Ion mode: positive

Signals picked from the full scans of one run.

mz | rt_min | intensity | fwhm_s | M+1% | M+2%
167.156 | 7.16 | 3.0e1 | 5 | - | -
1461.356 | 7.17 | 3.9e1 | 5 | - | -
558.172 | 7.18 | 3.1e1 | 4 | - | -
111.988 | 7.19 | 2.2e1 | 4 | - | -
963.436 | 7.19 | 1.7e1 | 4 | - | -
139.996 | 7.20 | 1.4e1 | 3 | - | -
110.014 | 7.21 | 2.0e1 | 4 | - | -
100.511 | 7.22 | 1.7e1 | 9 | - | -
159.969 | 7.22 | 1.3e1 | 5 | - | -
112.961 | 7.23 | 1.4e1 | 3 | - | -
1464.751 | 7.24 | 8.1e0 | 5 | - | -
141.965 | 7.25 | 6.3e1 | 5 | - | -
128.957 | 7.25 | 5.7e1 | 7 | - | -
659.149 | 7.26 | 7.0e1 | 5 | - | -
113.965 | 7.26 | 5.9e1 | 5 | - | -
139.985 | 7.27 | 1.7e1 | 4 | - | -
113.968 | 7.28 | 7.6e1 | 29 | - | -
549.152 | 7.29 | 3.4e1 | 6 | - | -
139.991 | 7.29 | 1.8e1 | 6 | - | -
172.000 | 7.29 | 1.4e1 | 4 | - | -
111.522 | 7.29 | 1.2e1 | 5 | - | -
145.928 | 7.31 | 7.7e0 | 4 | - | -
145.938 | 7.33 | 1.5e1 | 6 | - | -
115.970 | 7.34 | 2.7e1 | 8 | - | -
141.966 | 7.35 | 5.4e1 | 4 | - | -
114.975 | 7.35 | 1.5e1 | 5 | - | -
158.004 | 7.37 | 9.4e0 | 4 | - | -
128.957 | 7.38 | 6.5e1 | 8 | - | -
433.120 | 7.39 | 3.0e1 | 4 | - | -
100.508 | 7.39 | 1.7e1 | 7 | - | -
473.143 | 7.40 | 3.8e1 | 5 | - | -
127.046 | 7.41 | 3.0e1 | 5 | - | -
110.021 | 7.41 | 2.7e1 | 10 | - | -
301.981 | 7.41 | 1.7e1 | 3 | - | -
109.030 | 7.42 | 1.2e1 | 6 | - | -
130.972 | 7.42 | 7.8e1 | 29 | - | -
130.968 | 7.43 | 6.6e1 | 6 | - | -
139.991 | 7.43 | 2.0e1 | 5 | - | -
184.981 | 7.44 | 1.0e1 | 4 | - | -
101.081 | 7.44 | 5.1e0 | 3 | - | -
100.504 | 7.45 | 1.4e1 | 8 | - | -
236.181 | 7.45 | 1.3e1 | 4 | - | -
102.087 | 7.46 | 7.1e0 | 10 | - | -
1461.826 | 7.48 | 3.3e1 | 4 | - | -
111.523 | 7.48 | 1.6e1 | 4 | - | -
1296.030 | 7.49 | 5.1e0 | 5 | - | -
147.122 | 7.50 | 1.2e2 | 6 | - | -
323.081 | 7.50 | 7.6e1 | 3 | - | -
279.098 | 7.50 | 2.6e1 | 4 | - | -
139.997 | 7.50 | 2.4e1 | 3 | - | -
111.019 | 7.52 | 7.7e1 | 6 | - | -
166.126 | 7.52 | 1.7e1 | 4 | - | -
148.121 | 7.52 | 1.6e1 | 6 | - | -
112.018 | 7.53 | 4.2e1 | 9 | - | -
183.149 | 7.53 | 1.2e1 | 5 | - | -
115.964 | 7.54 | 1.4e1 | 4 | - | -
844.248 | 7.54 | 1.2e1 | 4 | - | -
145.940 | 7.54 | 1.0e1 | 5 | - | -
617.303 | 7.55 | 1.6e1 | 5 | - | -
996.452 | 7.55 | 1.2e1 | 4 | - | -
612.302 | 7.56 | 1.2e2 | 6 | - | -
489.360 | 7.56 | 6.1e1 | 5 | - | -
615.316 | 7.56 | 4.2e1 | 4 | - | -
308.093 | 7.56 | 3.5e1 | 7 | - | -
387.176 | 7.57 | 1.2e2 | 6 | - | -
736.389 | 7.57 | 4.5e1 | 5 | - | -
107.092 | 7.57 | 1.9e1 | 4 | - | -
366.157 | 7.58 | 1.3e2 | 5 | - | -
177.134 | 7.58 | 9.7e1 | 7 | - | -
362.300 | 7.58 | 6.3e1 | 6 | - | -
685.465 | 7.58 | 5.7e1 | 4 | - | -
596.308 | 7.58 | 4.8e1 | 4 | - | -
107.075 | 7.58 | 9.1e0 | 4 | - | -
507.375 | 7.59 | 1.3e2 | 6 | - | -
159.121 | 7.59 | 9.4e1 | 4 | 16 | -
125.106 | 7.59 | 2.2e1 | 4 | - | -
123.115 | 7.59 | 1.8e1 | 5 | - | -
131.088 | 7.59 | 1.2e1 | 5 | - | -
426.177 | 7.59 | 3.7e1 | 5 | - | -
151.116 | 7.59 | 3.2e1 | 4 | - | -
710.403 | 7.59 | 2.7e1 | 3 | - | -
348.276 | 7.60 | 7.6e1 | 4 | - | -
768.322 | 7.60 | 1.9e1 | 3 | - | -
115.967 | 7.61 | 1.7e1 | 6 | - | -
110.015 | 7.61 | 1.5e1 | 3 | - | -
186.968 | 7.62 | 3.1e1 | 4 | - | -
386.175 | 7.64 | 2.9e1 | 4 | - | -
111.984 | 7.64 | 2.1e1 | 7 | - | -
111.077 | 7.64 | 1.5e1 | 6 | - | -
603.309 | 7.64 | 4.2e1 | 4 | - | -
107.087 | 7.65 | 3.0e1 | 6 | - | -
866.398 | 7.65 | 2.6e1 | 4 | - | -
155.106 | 7.65 | 2.5e1 | 4 | - | -
427.179 | 7.65 | 1.8e1 | 5 | - | -
480.237 | 7.66 | 7.4e1 | 7 | - | -
133.105 | 7.67 | 7.8e1 | 14 | - | -
119.087 | 7.68 | 8.1e1 | 6 | - | -
452.229 | 7.68 | 6.7e1 | 6 | - | -
752.317 | 7.68 | 3.6e1 | 5 | - | -
137.136 | 7.69 | 8.3e1 | 7 | - | -
135.120 | 7.69 | 7.3e1 | 10 | - | -
749.317 | 7.69 | 7.0e1 | 3 | - | -
718.392 | 7.69 | 2.3e1 | 4 | - | -
467.284 | 7.69 | 2.0e1 | 7 | - | -
105.073 | 7.69 | 4.2e1 | 7 | - | -
130.970 | 7.69 | 3.2e1 | 3 | - | -
539.178 | 7.70 | 1.1e1 | 4 | - | -
121.103 | 7.71 | 4.2e1 | 3 | - | -
109.102 | 7.72 | 2.1e1 | 5 | - | -
111.524 | 7.75 | 1.1e1 | 4 | - | -
156.993 | 7.76 | 9.1e0 | 4 | - | -
1136.907 | 7.76 | 6.3e0 | 5 | - | -
128.956 | 7.77 | 6.5e1 | 9 | - | -
111.976 | 7.77 | 2.1e1 | 2 | - | -
139.995 | 7.77 | 1.9e1 | 6 | - | -
169.982 | 7.77 | 1.8e1 | 3 | - | -
113.970 | 7.78 | 7.2e1 | 3 | - | -
130.969 | 7.79 | 7.2e1 | 8 | - | -
552.329 | 7.79 | 1.7e1 | 5 | - | -
112.020 | 7.80 | 4.4e1 | 8 | - | -
351.215 | 7.80 | 3.1e1 | 4 | - | -
303.888 | 7.80 | 1.2e1 | 6 | - | -
112.516 | 7.81 | 1.0e1 | 4 | - | -
145.940 | 7.83 | 1.4e1 | 4 | - | -
141.967 | 7.86 | 6.5e1 | 4 | - | -
154.999 | 7.88 | 2.9e1 | 8 | - | -
618.244 | 7.88 | 1.0e1 | 5 | - | -
169.985 | 7.89 | 2.5e1 | 9 | - | -
115.965 | 7.89 | 1.6e1 | 3 | - | -
241.884 | 7.91 | 1.4e1 | 5 | - | -
156.973 | 7.91 | 1.1e1 | 4 | - | -
639.253 | 7.91 | 1.2e2 | 10 | 35 | -
602.362 | 7.91 | 7.6e1 | 6 | 52 | -
608.316 | 7.91 | 6.9e1 | 8 | - | -
513.291 | 7.91 | 6.1e1 | 3 | - | -
145.930 | 7.91 | 1.4e1 | 4 | - | -
309.217 | 7.92 | 9.2e0 | 3 | - | -
114.082 | 7.92 | 6.8e0 | 4 | - | -
186.964 | 7.93 | 5.0e1 | 5 | - | -
620.228 | 7.93 | 1.5e1 | 4 | - | -
533.313 | 7.93 | 1.3e1 | 4 | - | -
721.233 | 7.93 | 7.1e0 | 4 | - | -
505.292 | 7.94 | 5.4e1 | 5 | - | -
529.290 | 7.94 | 3.5e1 | 3 | - | -
141.963 | 7.95 | 5.7e1 | 5 | - | -
114.971 | 7.96 | 1.2e1 | 3 | - | -
513.302 | 7.97 | 5.6e1 | 5 | - | -
583.342 | 7.97 | 1.7e1 | 5 | - | -
102.094 | 7.97 | 9.1e0 | 7 | - | -
257.229 | 7.98 | 6.3e1 | 5 | - | -
186.960 | 7.98 | 5.1e1 | 4 | - | -
623.255 | 7.98 | 1.4e1 | 5 | - | -
737.187 | 7.98 | 6.1e0 | 3 | - | -
1461.750 | 7.99 | 3.1e1 | 5 | - | -
548.320 | 8.00 | 1.7e1 | 4 | - | -
249.062 | 8.00 | 1.4e1 | 4 | - | -
685.279 | 8.00 | 9.1e0 | 4 | - | -
112.514 | 8.00 | 9.1e0 | 3 | - | -
568.319 | 8.01 | 6.3e1 | 4 | - | -
640.266 | 8.01 | 3.1e1 | 3 | - | -
514.285 | 8.01 | 1.5e1 | 4 | - | -
111.536 | 8.03 | 7.7e0 | 5 | - | -
337.275 | 8.05 | 1.2e1 | 5 | - | -
1295.876 | 8.05 | 4.1e0 | 5 | - | -
1464.649 | 8.06 | 1.3e1 | 5 | - | -
113.967 | 8.07 | 7.9e1 | 11 | - | -
1461.393 | 8.07 | 2.7e1 | 4 | - | -
111.517 | 8.07 | 1.1e1 | 5 | - | -
115.970 | 8.10 | 2.7e1 | 15 | - | -
258.885 | 8.10 | 1.3e1 | 4 | - | -
102.099 | 8.11 | 9.1e0 | 3 | - | -
623.301 | 8.11 | 6.1e0 | 4 | - | -
114.970 | 8.12 | 1.7e1 | 3 | - | -
102.031 | 8.12 | 5.4e0 | 5 | - | -
391.278 | 8.12 | 5.1e0 | 5 | - | -
301.249 | 8.13 | 2.9e1 | 5 | - | -
113.019 | 8.13 | 8.1e0 | 2 | - | -
149.030 | 8.13 | 3.1e1 | 3 | - | -
169.984 | 8.13 | 2.3e1 | 6 | - | -
131.979 | 8.15 | 7.1e0 | 5 | - | -
100.509 | 8.17 | 2.5e1 | 10 | - | -
176.979 | 8.17 | 6.1e0 | 4 | - | -
128.955 | 8.19 | 8.0e1 | 42 | - | -
102.037 | 8.19 | 9.4e0 | 3 | - | -
947.201 | 8.19 | 4.1e0 | 6 | - | -
117.952 | 8.19 | 1.2e1 | 5 | - | -
141.968 | 8.20 | 7.0e1 | 10 | - | -
111.985 | 8.20 | 3.3e1 | 11 | - | -
199.175 | 8.21 | 4.1e0 | 4 | - | -
165.990 | 8.22 | 8.1e0 | 4 | - | -
337.285 | 8.24 | 1.6e1 | 5 | - | -
100.507 | 8.24 | 2.1e1 | 10 | - | -
113.013 | 8.25 | 9.1e0 | 6 | - | -
112.958 | 8.26 | 2.3e1 | 4 | - | -
126.970 | 8.26 | 9.1e0 | 4 | - | -
110.977 | 8.26 | 3.0e0 | 5 | - | -
311.252 | 8.27 | 6.1e0 | 2 | - | -
110.020 | 8.28 | 3.8e1 | 10 | - | -
111.523 | 8.29 | 1.7e1 | 4 | - | -
169.984 | 8.30 | 1.8e1 | 4 | - | -
